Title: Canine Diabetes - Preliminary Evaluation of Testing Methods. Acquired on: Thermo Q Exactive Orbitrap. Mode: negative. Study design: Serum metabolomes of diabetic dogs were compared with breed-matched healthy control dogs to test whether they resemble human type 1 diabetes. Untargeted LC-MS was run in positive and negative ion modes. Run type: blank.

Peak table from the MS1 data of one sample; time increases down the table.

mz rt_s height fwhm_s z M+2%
330.2367 683 4.9e4 3 - -
191.9311 684 3.1e4 338 - -
239.1288 684 2.8e4 3 - -
221.0818 685 5.3e4 2 - -
311.1861 685 2.7e4 4 - -
93.0074 685 1.0e5 9 - -
98.0244 685 7.2e4 108 - -
190.0510 685 6.2e4 2 - -
264.1239 685 3.6e4 2 - -
91.0260 686 3.6e4 5 - -
113.0175 686 2.6e4 31 - -
315.1812 686 9.7e4 2 1 -
90.9803 687 3.6e4 4 - -
112.9541 687 2.6e4 4 - -
258.9156 688 8.8e4 374 - -
201.1496 688 2.7e4 3 - -
102.9488 688 6.3e4 394 - -
155.1078 688 5.9e4 2 - -
88.0036 690 8.7e4 48 - -
207.9310 690 4.6e4 98 - -
248.9797 690 4.1e4 6 - -
265.1419 690 3.7e4 2 - -
326.9031 690 3.3e4 314 - -
183.1025 691 3.0e4 2 - -
179.0711 693 2.8e4 3 - -
144.9432 693 3.6e4 314 - -
384.9351 693 2.7e4 268 - -
331.2490 693 8.8e4 2 1 -
306.9194 694 2.8e4 263 - -
201.1496 694 7.2e4 3 - -
270.2074 694 4.2e4 2 - -
90.9802 694 3.5e4 6 - -
125.8998 697 3.3e4 89 - -
129.8705 697 2.7e4 47 - -
207.1026 698 7.0e4 2 1 -
251.0924 699 7.0e4 2 - -
252.1000 699 2.5e4 2 - -
365.2097 699 1.4e5 4 - -
367.2066 699 5.0e4 4 1 -
235.9259 699 3.0e4 91 - -
197.9631 699 1.4e5 142 - -
465.2082 699 4.7e4 4 - -
93.0074 699 1.0e5 19 - -
90.9811 699 3.5e4 2 - -
253.1445 700 8.3e4 2 1 -
126.8810 700 4.1e4 274 - -
366.2134 700 3.3e4 4 - -
128.8777 700 2.6e4 61 - -
267.0661 700 5.7e4 2 1 -
387.1921 700 5.5e4 4 1 -
237.1130 700 4.4e4 2 - -
459.1913 700 4.2e4 4 - -
223.1338 700 3.1e4 2 - -
127.8737 701 3.4e4 50 - -
90.9332 701 5.6e4 39 - -
83.0357 702 3.6e4 149 - -
331.2497 702 1.2e5 2 1 -
500.2783 702 3.5e4 6 - -
90.9332 703 6.3e4 5 - -
112.9536 704 2.6e4 17 - -
172.8676 705 4.8e4 282 - -
91.0296 706 6.6e4 29 - -
193.0868 707 7.4e4 2 1 -
325.2018 709 1.1e5 2 1 -
253.1807 709 4.1e4 2 - -
313.1654 709 2.9e4 2 - -
113.0174 709 2.7e4 17 - -
236.1416 710 3.2e4 2 - -
187.1338 710 2.7e4 16 - -
287.2226 711 4.8e4 2 - -
90.9806 711 3.7e4 5 - -
241.1444 712 3.5e4 9 - -
331.2489 713 1.1e5 2 1 -
170.8709 713 8.0e4 300 - -
90.9332 714 6.2e4 6 - -
315.2538 714 2.5e4 3 - -
307.1549 714 1.1e5 3 1 -
305.0818 716 2.8e4 3 - -
117.0195 716 6.3e4 4 - -
401.2937 716 4.3e4 2 1 35
411.3228 716 3.2e4 2 - -
93.0074 717 1.0e5 12 - -
138.8601 717 2.9e4 55 - -
93.0074 718 9.5e4 1 - -
331.2492 719 2.7e4 3 - -
273.2069 720 2.8e4 2 - -
257.1757 720 9.8e4 2 1 -
201.1496 721 4.4e4 3 - -
183.1025 721 5.3e4 3 - -
377.1580 721 2.8e4 3 - -
238.9316 722 4.5e4 318 - -
90.9803 722 3.8e4 10 - -
112.9537 722 2.7e4 15 - -
435.2962 723 2.5e4 2 - -
166.0510 724 4.4e4 4 - -
322.8865 724 3.5e4 116 - -
191.1076 724 2.6e4 2 - -
261.1492 724 3.2e4 2 - -
279.1598 724 7.4e4 2 1 -
236.1416 726 1.0e5 2 1 -
177.0919 726 8.5e4 2 1 -
211.1340 726 3.2e4 3 - -
168.0025 726 3.0e4 113 - -
236.1056 727 1.4e5 2 1 -
329.1523 727 1.3e5 2 1 34
221.1543 727 1.3e5 2 1 -
273.2071 727 8.0e4 2 1 -
351.1342 727 6.8e4 2 1 33
220.1459 727 6.7e4 2 - -
429.1509 727 6.0e4 2 1 -
431.2204 727 5.5e4 2 1 32
423.1337 727 3.5e4 2 1 -
395.2438 727 7.5e4 2 1 -
121.9441 728 6.7e4 155 - -
169.1233 730 7.0e4 2 - -
377.1579 730 8.1e4 2 1 -
355.1761 730 3.9e4 2 - -
435.2959 731 2.6e4 3 - -
500.2785 732 3.1e4 4 1 -
243.1963 732 7.4e4 2 1 -
251.1651 732 2.5e4 2 - -
307.1550 733 5.3e4 2 1 -
93.0074 733 1.0e5 13 - -
94.9804 735 3.6e4 357 - -
435.2961 736 7.0e4 2 1 -
425.2678 736 2.9e4 2 - -
136.8946 736 1.0e5 84 - -
287.2226 737 6.9e4 2 1 -
215.1651 737 2.9e4 3 - -
252.0877 737 2.8e4 2 - -
355.1761 738 4.3e4 2 - -
345.1472 739 4.1e4 2 - -
343.2123 739 6.5e4 2 1 -
209.1546 740 3.2e4 3 - -
425.2676 740 1.1e5 2 1 31
500.2783 741 3.8e4 4 1 -
307.1550 741 3.9e4 2 - -
207.8366 743 3.0e4 56 - -
90.9332 744 7.9e4 31 - -
301.2383 744 2.7e4 2 - -
277.1806 745 9.1e4 2 1 -
287.2227 745 6.8e4 2 1 -
377.1579 745 2.5e4 2 - -
138.9706 747 2.6e4 91 - -
271.1914 749 8.6e4 2 1 -
315.2538 751 6.5e4 3 1 -
377.1578 751 3.7e4 2 - -
112.9539 753 2.5e4 26 - -
524.2782 754 8.5e4 3 1 -
90.9332 754 9.3e4 16 - -
396.8909 756 2.4e4 50 - -
195.1389 756 6.8e4 2 - -
500.2784 757 1.4e5 5 1 -
307.1162 757 9.2e4 2 1 -
324.1062 757 3.1e4 2 - -
90.9801 758 3.4e4 10 - -
113.0176 758 2.4e4 9 - -
205.8396 758 3.9e4 61 - -
271.0641 759 4.9e4 3 - -
300.0668 759 8.4e4 3 1 -
290.0382 759 5.4e4 3 1 40
319.0693 759 3.1e4 3 - -
211.0361 759 2.9e4 3 - -
177.9031 759 3.8e4 56 - -
286.0512 760 6.8e4 2 1 -
257.0485 760 6.7e4 2 1 -
276.0224 760 4.8e4 2 - -
215.1650 760 3.5e4 3 - -
379.1739 761 4.9e4 2 - -
333.1678 761 2.9e4 2 - -
93.0074 761 1.1e5 165 - -
145.9317 762 4.2e4 42 - -
383.2416 762 2.7e4 3 - -
112.9986 762 1.5e5 2 - -
612.3306 763 3.6e4 4 1 -
161.9028 764 3.2e4 45 - -
197.1180 764 2.9e4 2 - -
239.1288 764 1.2e5 3 1 -
195.1389 764 2.6e4 3 - -
346.9743 764 4.0e4 7 - -
247.1337 764 2.8e4 2 - -
257.2120 764 2.4e4 2 - -
524.2780 765 6.1e4 2 1 -
500.2783 765 1.5e5 3 1 -
656.3178 765 2.7e4 4 - -
171.9470 765 2.9e4 37 - -
351.1341 766 7.5e4 2 1 35
423.1338 766 4.0e4 2 - -
438.0981 766 3.2e4 2 - -
393.1008 766 1.7e5 2 1 -
329.1522 766 1.2e5 2 1 34
441.1060 766 6.2e4 2 - -
412.0748 766 5.8e4 2 1 28
422.1041 766 4.9e4 2 1 -
193.1594 766 3.7e4 2 - -
378.1537 766 2.6e4 2 - -
433.0948 766 2.6e4 2 - -
429.1507 766 6.5e4 3 - -
439.1059 766 3.1e4 2 - -
564.3305 766 6.5e4 7 1 -
